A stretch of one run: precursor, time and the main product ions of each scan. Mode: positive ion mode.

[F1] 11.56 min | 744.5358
strong (>30%): 709.3813
medium (5-30%): 632.4117 693.3523 710.3894 742.5187 744.5357
weak (<5%): 122.0961 128.1503 184.0695 207.1050 305.3251 518.2755 630.3845 631.4031 653.3226 711.3801 712.8370 742.7104

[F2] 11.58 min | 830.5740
strong (>30%): 334.1655 828.5555 830.5752
medium (5-30%): 260.1656 277.1134 278.1155 288.1616 295.1183 306.1677 307.1782 309.2799 316.1531 332.1501 350.1619 352.1765 374.1643 486.2848 546.3088 575.3538 598.4014 658.4277 659.4276 710.5296 718.4464 768.5422 770.5529 771.5490 828.6881

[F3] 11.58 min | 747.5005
strong (>30%): 709.3823 710.3844
medium (5-30%): 251.0918 711.3818 747.5021
weak (<5%): 693.3474 712.3818 744.5374 745.5422

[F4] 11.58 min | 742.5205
strong (>30%): 251.0914 742.5217
medium (5-30%): 122.1019 203.1855 205.0828 207.1402 234.1433 239.2704 269.1031 308.1516 381.2285 403.2082 460.2736 463.2252 502.2689 518.2795 520.2935 556.3383 563.5184 630.3977 631.4006 632.4114 633.4234 635.3879 639.4568 687.4737 739.6580 740.6615

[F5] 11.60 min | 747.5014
strong (>30%): 251.0928 709.3829 710.3846 747.5036
medium (5-30%): 269.1035 575.3575 687.4820 711.3828 744.5372
weak (<5%): 205.0871 223.0986 233.0806 252.0963 463.2304 576.3654 635.3777 688.4896 693.3508 712.3862 745.5422

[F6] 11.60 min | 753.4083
strong (>30%): 709.3830 710.3857 711.3844 712.3828
medium (5-30%): 693.3507 713.3860
weak (<5%): 694.3538 695.3492 749.5052 750.5137

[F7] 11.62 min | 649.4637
strong (>30%): 213.0761 647.4503 649.4640
medium (5-30%): 195.0649 214.0821 305.1743 365.1889 423.1978 477.3174 535.3242 536.3223 537.3402 538.3408 589.4422
weak (<5%): 139.0745 147.1131 149.0618 167.0727 185.0820 196.0762 211.0605 425.2138 482.2774 539.3543 590.4528 591.4600 646.4953 646.5358

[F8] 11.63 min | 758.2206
strong (>30%): 281.0524 299.0627 758.2216
medium (5-30%): 147.0660 149.0463 167.0571 207.0348 213.0752 221.0865 239.0984 283.0479 285.0087 300.0640 301.0626 326.9693 341.0200 344.9772 355.0658 359.0300 360.0350 415.0434 416.0424 429.0836 503.1056 505.1093 647.4438 713.3846 756.5446

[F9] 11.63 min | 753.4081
strong (>30%): 709.3798 710.3821 711.3801 712.3807
medium (5-30%): 693.3491 713.3845 749.5148 750.4057 750.5167
weak (<5%): 149.0519 222.0859 269.1003 281.0527 299.0614 344.9765 429.0834 503.1085 577.3562 653.3173 689.4982 694.3572 695.3453 696.3362 709.5087 710.1218 714.3844 751.4160 751.5236

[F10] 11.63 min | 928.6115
strong (>30%): 928.6097
medium (5-30%): 281.1699 299.1652 316.1977 326.1775 328.1806 344.1846 354.1710 372.1800 390.1904 391.1932 412.2753 563.3664 584.3136 644.3354 649.4440 696.4434 756.4452 757.4624 808.5627 809.5884 868.5827 869.5937 925.5421 925.6535 926.6412
weak (<5%): 408.1988 647.4642

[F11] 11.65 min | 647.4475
strong (>30%): 647.4479
medium (5-30%): 149.0574 177.0551 211.0594 212.0622 213.0770 423.2016 424.2023 477.3173 535.3259 536.3234 537.3356 538.3506 589.4412 590.4362 644.4762 645.4816
weak (<5%): 153.0543 168.0723 195.0689 214.0819 303.1542 305.1746 311.0739 363.1740 365.1834 478.3154 645.4237

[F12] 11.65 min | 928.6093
strong (>30%): 928.6094
medium (5-30%): 280.1746 287.1570 317.8445 326.1704 344.1804 372.1819 390.1928 391.1954 408.1978 587.3676 629.4705 760.5226 808.5684 868.5968 924.6200 925.5484
weak (<5%): 174.1225 281.1862 309.1658 748.4979 756.4897 869.5793 926.6259

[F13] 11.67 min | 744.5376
strong (>30%): 233.0814 251.0924 269.1030 687.4800 744.5388
medium (5-30%): 177.0915 187.0768 189.0902 205.0876 223.0972 252.0954 270.1076 290.1435 308.1482 463.2288 515.3348 572.3872 573.3921 575.3521 576.3607 627.4592 632.4138 633.4145 635.3776 684.5156 688.4811 709.3813 742.5193

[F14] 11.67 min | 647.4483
strong (>30%): 647.4491
medium (5-30%): 193.0509 211.0595 474.2976 475.3018 535.3268 536.3258 645.4937
weak (<5%): 147.0424 165.0573 181.7901 194.1320 212.0586 213.0785 303.1618 304.1548 337.1043 363.1801 405.1834 423.1962 424.2036 431.3140 447.3011 460.2221 479.2688 587.4212 588.4250 645.4158

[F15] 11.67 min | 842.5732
strong (>30%): 842.5686
medium (5-30%): 255.1542 263.2503 274.1776 276.1636 281.1433 282.1515 300.1583 301.1585 318.1688 319.1671 325.1922 328.1587 345.7376 346.1656 364.1776 365.1720 394.2370 527.3314 587.3547 670.4246 723.5330 782.5536 784.5508 784.5950 839.6381 840.5889 840.6311

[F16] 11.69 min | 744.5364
strong (>30%): 744.5386
medium (5-30%): 233.0820 244.1310 251.0915 262.1463 269.1040 290.1393 308.1501 463.2296 572.3895 573.3923 632.4128 684.5123 685.5145 687.4798 709.3776 742.5255
weak (<5%): 205.0848 223.0968 252.0934 291.1352 310.1544 400.2434 403.2046 460.2659 520.2822 575.3550 635.3757

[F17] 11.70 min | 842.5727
strong (>30%): 842.5721
medium (5-30%): 282.1546 300.1607 301.1618 318.1683 328.1538 346.1653 347.1662 364.1748 670.4250 671.4250 730.4410 782.5473 783.5582
weak (<5%): 169.0977 272.1604 284.1614 291.1222 291.1571 310.1406 319.1723 322.2865 365.1755 498.2818 610.4055 722.5372 784.6008 840.6138

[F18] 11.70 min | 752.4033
strong (>30%): 709.3804 710.3850 711.3780
medium (5-30%): 159.0792 167.0542 199.0758 221.0862 233.0816 251.0935 252.0908 253.0983 289.0686 326.0948 381.1447 399.1725 503.1110 576.3705 693.3499 694.3446 708.8733 711.4532 712.3819 713.3820 748.5024 749.5156 750.5400
weak (<5%): 709.2957 749.6169

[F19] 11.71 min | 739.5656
strong (>30%): 218.1495 234.1526 251.0890 255.0894 262.1424 290.1330 308.1455 381.2321 463.3183 495.3231 550.4263 570.8715 572.3892 575.4228 627.4240 630.3960 632.4119 682.5044 684.5229 735.4824 737.5140 739.5707
medium (5-30%): 260.1310 291.1480 325.3033 335.0348 685.5253 736.5314

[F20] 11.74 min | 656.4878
strong (>30%): 197.0806 225.0759 544.3575 549.3373 656.4847
medium (5-30%): 151.0762 172.0771 179.0698 192.1418 207.0631 243.0859 320.1064 355.2224 377.1879 419.2053 432.2364 433.2485 434.2542 435.2552 437.2136 467.3370 489.3151 545.3619 546.3766 547.3725 548.3902 580.4628 654.5994

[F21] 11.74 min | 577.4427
strong (>30%): 577.4411
medium (5-30%): 174.0577 295.1912 324.2856 441.2191 535.2389 575.3734 575.4221 575.4785
weak (<5%): 237.1425 339.1224 519.2100 520.2006 536.4045

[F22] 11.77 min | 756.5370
strong (>30%): 756.5381
medium (5-30%): 122.0954 246.1532 247.1544 256.1329 274.1458 285.0108 299.0590 320.1496 321.1544 339.1667 341.0179 359.0306 415.0400 472.2632 504.1267 532.2941 533.2616 584.3884 644.3982 645.4180 696.5157 697.5245 711.3769 712.3781 713.3923 752.6323 753.4960

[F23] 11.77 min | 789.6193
strong (>30%): 789.6245
medium (5-30%): 128.1178 130.1642 150.1281 184.0728 661.4658 785.5673 786.5743 787.5214 787.5825

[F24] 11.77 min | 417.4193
strong (>30%): 417.4205
medium (5-30%): 259.7389 262.2429 263.2495 277.2627 357.3458 388.3873 390.3833 415.0133 415.2329

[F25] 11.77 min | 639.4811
strong (>30%): 225.0761 355.2104
medium (5-30%): 107.0816 133.0644 161.0613 162.0679 163.0751 179.0709 179.1455 180.0722 189.0528 197.0805 207.0661 208.0701 226.0795 237.1311 243.0853 244.0905 264.1373 282.1405 283.1340 337.2032 356.2149 378.1829 448.0301 467.3405 468.3413 636.5479

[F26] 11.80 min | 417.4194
strong (>30%): 417.4228
medium (5-30%): 263.2475 273.1262 275.2512 277.2583 388.3962 393.7298 415.2199 415.7496
weak (<5%): 353.1306 415.4082

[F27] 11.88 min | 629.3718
strong (>30%): 629.3732
medium (5-30%): 626.6023 627.3134
weak (<5%): 227.1996

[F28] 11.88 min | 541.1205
strong (>30%): 541.1227
medium (5-30%): 283.0594 301.0635 506.1148 507.1092 522.1503 538.1767
weak (<5%): 149.0508 282.0556 299.0645 300.0778 346.9747 539.1531

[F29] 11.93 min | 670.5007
strong (>30%): 558.3762 670.5017
medium (5-30%): 177.0900 334.1290 446.2494 447.2544 559.3730
weak (<5%): 109.0994 295.1317 311.2677 316.1170 337.2404 391.3013 409.2964 428.2341 560.3876 668.6765

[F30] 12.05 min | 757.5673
strong (>30%): 757.5757
medium (5-30%): 94.0668 168.0607 184.0708 299.0663 307.2235 355.0779 357.0726 371.1026 431.2549 432.2680 515.3808 516.3974 517.3470 543.3969 544.3755 645.4493 646.4416 647.4472 691.5202 713.4034 755.5673
weak (<5%): 223.0629 447.1032 488.3765 519.4792 533.3170 693.5295

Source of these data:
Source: Tunicata
Instrument: Bruker Maxis qTOF
Preparation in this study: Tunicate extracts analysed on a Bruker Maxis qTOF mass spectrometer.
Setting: South Africa marine collection
Method: Bruker Maxis qTOF
Material: tunicate extract
Data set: South African Tunicate Collection
Accession: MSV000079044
